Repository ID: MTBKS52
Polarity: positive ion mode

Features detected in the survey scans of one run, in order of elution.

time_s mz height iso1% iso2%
839 580.600 9.1e0 - -
839 115.967 3.0e1 - -
839 223.992 2.6e1 - -
840 606.605 1.0e1 - -
841 165.990 1.5e1 - -
841 184.989 5.9e1 - -
842 182.969 3.8e1 - -
842 443.347 1.0e1 - -
843 337.279 4.5e1 - -
843 263.240 2.7e1 - -
843 355.292 1.5e1 - -
843 101.506 1.1e1 - -
844 184.990 6.1e1 - -
844 142.992 2.1e1 - -
844 311.270 1.7e1 - -
844 102.093 1.2e1 - -
845 746.562 1.6e1 - -
845 482.420 1.3e1 - -
846 397.384 1.0e1 - -
847 156.994 1.3e1 - -
847 113.969 1.2e1 - -
848 101.073 2.8e1 - -
848 333.157 2.6e1 - -
848 332.151 2.3e1 - -
848 702.541 1.6e1 - -
848 245.887 2.4e1 - -
848 392.214 1.3e1 - -
848 109.104 9.7e0 - -
849 261.224 2.2e1 - -
849 570.465 1.8e1 - -
849 438.396 1.9e1 - -
850 417.252 2.7e1 - -
850 144.981 1.8e1 - -
850 110.018 1.8e1 - -
850 243.207 1.4e1 - -
850 154.975 1.2e1 - -
851 243.889 5.1e1 - -
851 141.989 2.4e1 - -
851 658.508 1.9e1 - -
852 112.520 4.1e1 - -
852 531.391 2.5e1 - -
852 614.485 1.6e1 - -
852 117.966 1.4e1 - -
852 184.992 5.2e1 - -
853 186.982 3.1e1 - -
853 141.962 3.0e1 - -
854 531.399 2.8e1 - -
854 138.980 1.4e1 - -
854 110.022 2.0e1 - -
854 570.451 1.5e1 - -
854 185.989 1.3e1 - -
855 140.996 4.5e1 - -
855 182.969 3.6e1 - -
855 223.996 2.5e1 - -
855 614.499 1.9e1 - -
855 549.429 1.3e1 - -
855 165.992 1.0e1 - -
856 113.970 1.4e1 - -
856 101.510 1.3e1 - -
856 337.277 2.5e1 - -
857 355.291 1.2e1 - -
857 101.011 1.1e1 - -
858 117.960 1.0e1 - -
858 156.991 9.4e0 - -
859 487.361 1.7e1 - -
859 596.630 1.1e1 - -
860 138.980 1.8e1 - -
861 590.564 1.2e1 - -
861 508.479 1.1e1 - -
862 141.961 2.7e1 - -
862 223.989 2.2e1 - -
862 466.422 2.0e1 - -
862 506.480 1.1e1 - -
862 286.910 1.1e1 - -
863 243.892 6.0e1 - -
863 468.473 1.3e1 - -
863 492.462 1.3e1 - -
865 676.681 1.0e1 - -
865 183.969 9.1e0 - -
865 243.889 5.4e1 - -
865 182.970 4.4e1 - -
865 245.891 2.7e1 - -
865 115.968 2.4e1 - -
865 532.490 1.1e1 - -
866 158.964 1.3e1 - -
866 538.537 1.2e1 - -
866 443.345 1.1e1 - -
866 548.507 9.1e0 - -
868 284.911 2.0e1 - -
868 540.554 1.4e1 - -
868 367.195 4.4e1 - -
869 140.997 4.6e1 - -
869 482.472 1.5e1 - -
869 102.127 1.4e1 - -
870 352.315 1.9e1 - -
870 112.518 3.8e1 - -
870 182.967 3.5e1 - -
870 506.473 1.6e1 - -
870 578.575 1.5e1 - -
870 592.578 1.4e1 - -
871 100.013 2.7e1 - -
871 594.586 1.2e1 - -
872 115.964 2.1e1 - -
872 144.980 1.5e1 - -
872 101.011 1.3e1 - -
872 478.449 1.3e1 - -
872 632.628 1.1e1 - -
873 110.020 2.4e1 - -
873 580.580 1.8e1 - -
873 594.616 1.1e1 - -
873 165.995 1.6e1 - -
873 417.248 1.6e1 - -
874 245.887 2.5e1 - -
874 101.510 1.6e1 - -
874 620.610 1.1e1 - -
874 613.223 2.0e1 - -
875 145.959 2.9e1 - -
875 142.988 2.1e1 - -
875 141.958 2.3e1 - -
875 536.527 1.1e1 - -
876 223.993 2.4e1 - -
876 138.984 1.5e1 - -
876 550.539 1.3e1 - -
876 100.963 9.1e0 - -
877 524.515 1.0e1 - -
877 652.679 9.1e0 - -
878 352.328 2.5e1 - -
878 596.617 1.4e1 - -
878 478.439 1.0e1 - -
878 506.479 1.7e1 - -
878 538.543 1.2e1 - -
878 590.576 1.2e1 - -
878 562.312 1.0e1 - -
879 660.300 2.9e1 - -
879 114.019 9.6e0 - -
879 685.123 1.6e1 - -
879 484.294 1.3e1 - -
880 738.389 5.5e1 - -
880 367.631 5.2e1 45 -
880 483.272 4.1e1 - -
880 388.142 3.7e1 46 -
880 182.966 3.6e1 - -
880 724.381 3.1e1 - -
880 639.136 2.5e1 - -
880 360.115 1.6e1 - -
880 880.162 1.6e1 - -
880 480.457 1.4e1 - -
880 338.349 1.3e1 - -
880 101.506 1.3e1 - -
881 142.997 2.3e1 - -
881 354.343 2.2e1 - -
881 520.497 1.9e1 - -
881 492.452 1.8e1 - -
881 621.616 1.4e1 - -
881 615.572 1.2e1 - -
882 562.531 1.9e1 - -
882 223.989 1.8e1 - -
882 548.538 1.7e1 - -
882 622.633 1.7e1 - -
882 165.993 1.6e1 - -
882 101.010 9.1e0 - -
883 182.970 4.1e1 - -
883 520.483 2.0e1 - -
883 540.567 1.4e1 - -
883 483.282 4.2e1 - -
883 449.262 2.2e1 - -
883 507.246 1.2e1 - -
884 685.138 2.2e1 - -
884 534.511 1.3e1 - -
884 271.101 4.2e1 - -
884 965.566 2.4e1 - -
884 480.446 1.6e1 - -
884 337.285 1.1e1 - -
884 156.990 1.0e1 - -
885 100.011 2.3e1 - -
885 580.599 1.5e1 - -
885 966.525 1.4e1 - -
885 560.526 1.3e1 - -
885 646.628 1.2e1 - -
885 110.019 1.2e1 - -
885 537.197 2.4e1 - -
886 270.601 2.1e1 - -
886 113.967 1.1e1 - -
886 101.014 1.1e1 - -
886 312.263 2.7e1 - -
886 302.983 1.9e1 - -
886 536.189 1.7e1 - -
886 576.557 1.7e1 - -
886 478.444 1.0e1 - -
887 617.583 1.0e1 - -
887 354.345 3.9e1 - -
887 562.536 1.9e1 - -
888 541.195 4.9e1 - -
888 606.600 2.4e1 - -
888 492.460 1.6e1 - -
888 630.593 1.2e1 - -
888 271.102 3.1e1 - -
889 563.537 1.3e1 - -
889 527.229 1.1e1 - -
889 537.204 1.7e1 - -
889 468.469 1.6e1 - -
890 566.560 2.5e1 - -
890 578.208 2.3e1 - -
890 290.611 1.9e1 - -
890 616.587 1.7e1 - -
890 112.520 3.6e1 - -
890 482.471 2.3e1 - -
890 640.158 1.6e1 - -
890 613.231 1.3e1 - -
890 1021.449 1.3e1 - -
891 494.480 2.4e1 - -
891 550.537 2.1e1 - -
891 483.283 4.1e1 - -
891 641.134 1.7e1 - -
891 484.495 1.4e1 - -
891 452.420 1.3e1 - -
891 605.579 1.3e1 - -
891 498.504 1.2e1 - -
892 270.098 5.2e1 - -
892 241.887 2.5e1 - -
892 480.456 2.3e1 - -
892 509.499 1.2e1 - -
892 544.498 1.2e1 - -
892 524.526 2.1e1 - -
892 542.576 1.3e1 - -
892 688.691 1.3e1 - -
893 510.514 2.1e1 - -
893 686.139 1.3e1 - -
893 522.512 2.4e1 - -
893 537.214 1.7e1 - -
893 551.538 1.4e1 - -
894 576.560 2.3e1 - -
894 470.473 1.7e1 - -
894 539.531 1.0e1 - -
894 110.021 2.2e1 - -
894 560.521 2.0e1 - -
895 140.999 5.9e1 - -
895 449.264 4.2e1 - -
895 618.609 2.7e1 - -
895 483.274 2.6e1 - -
895 494.476 2.0e1 - -
895 591.575 1.0e1 - -
895 670.646 1.0e1 - -
895 608.626 2.2e1 - -
895 622.620 2.1e1 - -
895 544.490 1.6e1 - -
895 649.632 1.1e1 - -
896 141.983 6.1e1 - -
896 145.961 3.4e1 - -
896 604.578 2.7e1 - -
896 433.237 2.0e1 - -
896 185.992 1.1e1 - -
896 469.448 9.8e0 - -
897 466.435 1.7e1 - -
897 595.604 1.5e1 - -
897 113.969 1.3e1 - -
897 715.213 1.2e1 - -
897 658.637 1.2e1 - -
897 690.699 1.0e1 - -
897 110.018 2.0e1 - -
897 468.447 1.5e1 - -
897 662.652 1.3e1 - -
897 656.624 1.2e1 - -
897 619.603 1.2e1 - -
898 284.915 3.4e1 - -
898 483.282 2.7e1 - -
898 536.514 2.7e1 - -
898 582.618 1.9e1 - -
898 617.594 1.3e1 - -
898 508.495 2.6e1 - -
899 263.245 3.2e1 - -
899 562.540 2.7e1 - -
899 596.629 1.6e1 - -
899 590.561 2.9e1 - -
899 496.482 2.9e1 - -
899 620.630 2.5e1 - -
899 536.532 2.4e1 - -
899 315.285 1.3e1 - -
900 399.402 3.2e1 - -
900 580.209 2.5e1 - -
900 355.347 2.5e1 - -
900 304.975 2.0e1 - -
900 636.651 2.1e1 - -
900 616.588 1.9e1 - -
900 544.490 1.6e1 - -
900 579.575 1.5e1 - -
900 528.334 1.3e1 - -
901 566.556 2.8e1 - -
901 580.575 2.7e1 - -
901 241.890 2.2e1 - -
901 509.490 1.6e1 - -
901 283.286 1.3e1 - -
901 494.483 2.2e1 - -
901 117.966 2.1e1 - -
901 498.505 1.8e1 - -
901 247.889 1.2e1 - -
902 641.138 4.0e1 - -
902 989.537 2.3e1 - -
902 511.530 1.2e1 - -
902 512.530 1.7e1 - -
902 547.509 1.4e1 - -
902 539.544 1.3e1 - -
902 545.190 1.1e1 - -
903 508.284 6.1e1 - -
903 564.561 3.0e1 - -
903 520.496 2.6e1 - -
903 100.959 1.9e1 - -
903 466.431 1.8e1 - -
903 483.272 1.6e1 - -
903 709.128 1.5e1 - -
903 567.567 1.4e1 - -
903 592.591 2.9e1 - -
903 448.254 2.9e1 - -
903 554.568 2.4e1 - -
903 574.541 2.3e1 - -
903 537.530 1.7e1 - -
903 572.525 1.7e1 - -
903 286.904 1.7e1 - -
903 626.221 1.6e1 - -
903 633.624 1.2e1 - -
904 542.216 5.3e1 - -
904 138.980 3.0e1 - -
904 291.620 2.7e1 - -
904 482.471 2.3e1 - -
904 588.572 1.7e1 - -
904 450.269 1.4e1 - -
904 641.128 2.9e1 - -
904 648.649 2.7e1 - -
904 634.630 2.6e1 - -
904 450.278 2.4e1 - -
904 511.515 1.5e1 - -
904 509.505 1.2e1 - -
905 223.991 3.5e1 - -
905 562.533 2.7e1 - -
905 568.591 2.2e1 - -
905 577.554 1.3e1 - -
905 573.525 1.3e1 - -
905 537.188 1.2e1 - -
905 620.619 4.0e1 - -
905 682.152 3.1e1 - -
905 607.592 2.7e1 - -
905 182.192 1.3e1 - -
906 536.524 3.7e1 - -
906 114.020 2.1e1 - -
906 678.688 1.9e1 - -
906 1025.474 1.9e1 - -
906 586.527 1.6e1 - -
906 539.536 1.4e1 - -
906 113.519 1.4e1 - -
906 534.504 3.5e1 - -
906 969.573 3.2e1 - -
906 608.611 3.2e1 - -
906 967.566 2.1e1 - -
907 510.508 3.4e1 - -
907 304.975 2.7e1 - -
907 110.020 2.6e1 - -
907 582.601 2.3e1 - -
907 453.778 2.0e1 - -
907 1027.492 1.5e1 - -
907 256.915 1.4e1 - -
907 528.559 1.2e1 - -
907 531.453 1.1e1 - -
907 1026.504 1.0e1 - -
907 101.072 6.0e1 - -
907 182.967 5.9e1 - -
907 991.566 3.4e1 - -
907 616.588 2.6e1 - -
907 241.892 2.4e1 - -
907 509.488 1.8e1 - -
907 101.969 1.8e1 - -
907 615.564 1.8e1 - -
908 165.994 3.8e1 - -
908 101.010 3.3e1 - -
908 538.531 3.2e1 - -
908 550.547 3.0e1 - -
908 468.281 2.9e1 - -
908 687.136 2.7e1 - -
908 637.654 2.6e1 62 -
908 506.471 2.3e1 - -
908 100.959 1.8e1 - -
908 673.653 1.3e1 - -
908 546.514 2.7e1 - -
908 690.692 1.4e1 - -
909 564.560 3.7e1 - -
909 594.596 3.3e1 - -
909 648.661 2.3e1 - -
909 239.238 1.9e1 - -
909 286.914 1.9e1 - -
909 101.511 4.5e1 - -
909 526.535 3.3e1 - -
909 662.673 2.8e1 - -
909 291.624 2.6e1 - -
909 103.960 2.1e1 - -
909 271.109 2.0e1 - -
909 468.461 1.8e1 - -
909 989.521 1.6e1 - -
909 1026.504 1.0e1 - -
910 969.588 4.7e1 - -
910 186.983 4.6e1 - -
910 223.993 4.5e1 - -
